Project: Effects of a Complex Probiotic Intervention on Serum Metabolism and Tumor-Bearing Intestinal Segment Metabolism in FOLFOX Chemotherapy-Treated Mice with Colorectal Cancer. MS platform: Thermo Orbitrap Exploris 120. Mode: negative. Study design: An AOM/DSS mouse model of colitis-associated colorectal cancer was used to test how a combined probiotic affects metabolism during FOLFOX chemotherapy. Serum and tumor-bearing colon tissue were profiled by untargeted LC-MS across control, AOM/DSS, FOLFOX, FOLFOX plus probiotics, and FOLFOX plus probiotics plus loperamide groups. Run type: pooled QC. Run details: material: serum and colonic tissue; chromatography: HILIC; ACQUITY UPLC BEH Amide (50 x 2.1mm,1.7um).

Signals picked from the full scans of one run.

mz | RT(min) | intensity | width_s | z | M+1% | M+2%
314.064 | 2.71 | 2.3e5 | 6 | - | - | -
477.063 | 2.71 | 2.2e5 | 3 | - | - | -
261.108 | 2.71 | 2.2e5 | 3 | - | - | -
228.993 | 2.71 | 2.1e5 | 6 | - | - | -
100.040 | 2.71 | 2.0e5 | 3 | - | - | -
335.050 | 2.71 | 2.0e5 | 3 | - | - | -
461.087 | 2.71 | 1.9e5 | 3 | - | - | -
248.994 | 2.71 | 1.7e5 | 3 | - | - | -
284.061 | 2.71 | 1.6e5 | 6 | - | - | -
404.009 | 2.71 | 1.6e5 | 4 | - | - | -
312.049 | 2.71 | 1.5e5 | 3 | - | - | -
188.036 | 2.71 | 1.5e5 | 3 | - | - | -
215.032 | 2.73 | 9.3e5 | 5 | - | - | -
211.001 | 2.73 | 8.8e5 | 4 | - | - | -
367.104 | 2.73 | 5.3e5 | 5 | - | - | -
253.031 | 2.73 | 5.1e5 | 7 | - | - | -
239.076 | 2.73 | 5.0e5 | 6 | - | - | -
372.057 | 2.73 | 4.4e5 | 5 | 1 | 24 | 22
244.129 | 2.73 | 4.3e5 | 3 | - | - | -
308.055 | 2.73 | 3.4e5 | 8 | - | - | -
113.024 | 2.73 | 3.3e5 | 5 | - | - | -
259.012 | 2.73 | 2.9e5 | 5 | - | - | -
343.099 | 2.73 | 1.9e5 | 5 | - | - | -
143.034 | 2.73 | 1.8e5 | 5 | - | - | -
258.145 | 2.74 | 1.9e6 | 3 | 1 | 13 | -
173.093 | 2.74 | 1.7e6 | 3 | - | - | -
309.111 | 2.74 | 5.4e5 | 3 | - | - | -
470.036 | 2.74 | 1.7e5 | 4 | - | - | -
179.107 | 2.74 | 1.6e5 | 3 | - | - | -
357.107 | 2.74 | 1.6e5 | 3 | - | - | -
187.108 | 2.75 | 1.7e6 | 3 | 1 | 9 | -
283.028 | 2.75 | 5.0e5 | 8 | - | - | -
267.098 | 2.75 | 4.2e5 | 3 | - | - | -
359.013 | 2.75 | 3.6e5 | 7 | - | - | -
203.999 | 2.75 | 3.6e5 | 7 | - | - | -
235.973 | 2.75 | 2.5e5 | 11 | - | - | -
116.928 | 2.75 | 1.7e5 | 7 | - | - | -
343.036 | 2.75 | 1.6e5 | 7 | - | - | -
302.072 | 2.76 | 1.7e6 | 5 | 1 | 8 | -
203.103 | 2.76 | 1.6e6 | 3 | 1 | 9 | -
167.020 | 2.76 | 2.6e5 | 8 | - | - | -
234.975 | 2.76 | 2.3e5 | 15 | - | - | -
160.061 | 2.76 | 2.0e5 | 3 | - | - | -
208.984 | 2.77 | 1.6e6 | 2 | - | - | -
206.010 | 2.77 | 6.6e5 | 3 | - | - | -
272.999 | 2.77 | 5.2e5 | 2 | - | - | -
137.035 | 2.77 | 4.8e5 | 3 | - | - | -
410.156 | 2.77 | 3.3e5 | 3 | - | - | -
427.125 | 2.77 | 2.1e5 | 2 | - | - | -
213.124 | 2.77 | 1.9e5 | 3 | - | - | -
371.050 | 2.77 | 1.7e5 | 6 | - | - | -
403.101 | 2.78 | 6.4e5 | 7 | 1 | 11 | -
306.085 | 2.78 | 4.6e5 | 4 | - | - | -
433.069 | 2.78 | 4.3e5 | 7 | - | - | -
316.033 | 2.78 | 3.5e5 | 9 | - | - | -
387.106 | 2.78 | 2.5e5 | 6 | - | - | -
134.894 | 2.78 | 1.6e5 | 10 | - | - | -
338.011 | 2.79 | 7.9e5 | 4 | - | - | -
326.995 | 2.79 | 2.3e5 | 5 | - | - | -
1074.103 | 2.79 | 2.2e5 | 4 | - | - | -
199.072 | 2.79 | 2.1e5 | 3 | - | - | -
1199.116 | 2.79 | 1.8e5 | 3 | 2 | 98 | -
298.023 | 2.79 | 1.7e5 | 7 | - | - | -
211.039 | 2.79 | 1.5e5 | 4 | - | - | -
874.593 | 2.80 | 1.7e6 | 3 | 1 | 72 | 24
1062.114 | 2.80 | 1.4e6 | 3 | 2 | 160 | -
79.957 | 2.80 | 1.4e6 | 4 | - | - | -
1186.628 | 2.80 | 1.2e6 | 3 | 2 | 72 | -
999.607 | 2.80 | 1.2e6 | 3 | 1 | 92 | 32
1124.622 | 2.80 | 1.1e6 | 3 | 1 | 101 | 48
125.006 | 2.80 | 9.8e5 | 4 | - | - | -
374.035 | 2.80 | 8.5e5 | 4 | - | - | -
125.004 | 2.80 | 4.6e5 | 3 | - | - | -
244.129 | 2.80 | 3.7e5 | 5 | - | - | -
83.231 | 2.80 | 3.3e5 | 4 | - | - | -
628.057 | 2.80 | 2.4e5 | 4 | - | - | -
560.064 | 2.80 | 2.3e5 | 3 | - | - | -
158.045 | 2.80 | 2.3e5 | 19 | - | - | -
503.041 | 2.80 | 2.1e5 | 3 | - | - | -
905.597 | 2.80 | 1.7e5 | 3 | - | - | -
227.128 | 2.81 | 4.8e5 | 4 | - | - | -
310.035 | 2.81 | 1.6e5 | 3 | - | - | -
1143.598 | 2.81 | 1.6e5 | 3 | 2 | 185 | -
843.087 | 2.81 | 1.5e5 | 4 | - | - | -
413.289 | 2.81 | 1.5e5 | 67 | - | - | -
181.028 | 2.83 | 8.1e5 | 4 | - | - | -
205.064 | 2.83 | 5.3e5 | 3 | - | - | -
947.589 | 2.83 | 4.5e5 | 4 | 1 | 86 | 36
1072.604 | 2.83 | 4.3e5 | 4 | - | - | -
1136.109 | 2.83 | 4.1e5 | 4 | - | - | -
885.083 | 2.83 | 4.0e5 | 4 | - | - | -
116.035 | 2.83 | 3.1e5 | 4 | - | - | -
1197.617 | 2.83 | 3.0e5 | 4 | - | - | -
1010.596 | 2.83 | 2.8e5 | 4 | 1 | 67 | -
1136.609 | 2.83 | 2.7e5 | 4 | 1 | 48 | -
166.029 | 2.83 | 2.5e5 | 3 | - | - | -
1018.083 | 2.83 | 2.3e5 | 4 | 2 | 65 | -
949.088 | 2.83 | 2.3e5 | 4 | 2 | 71 | -
307.263 | 2.83 | 2.2e5 | 67 | - | - | -
329.248 | 2.83 | 1.8e5 | 64 | - | - | -
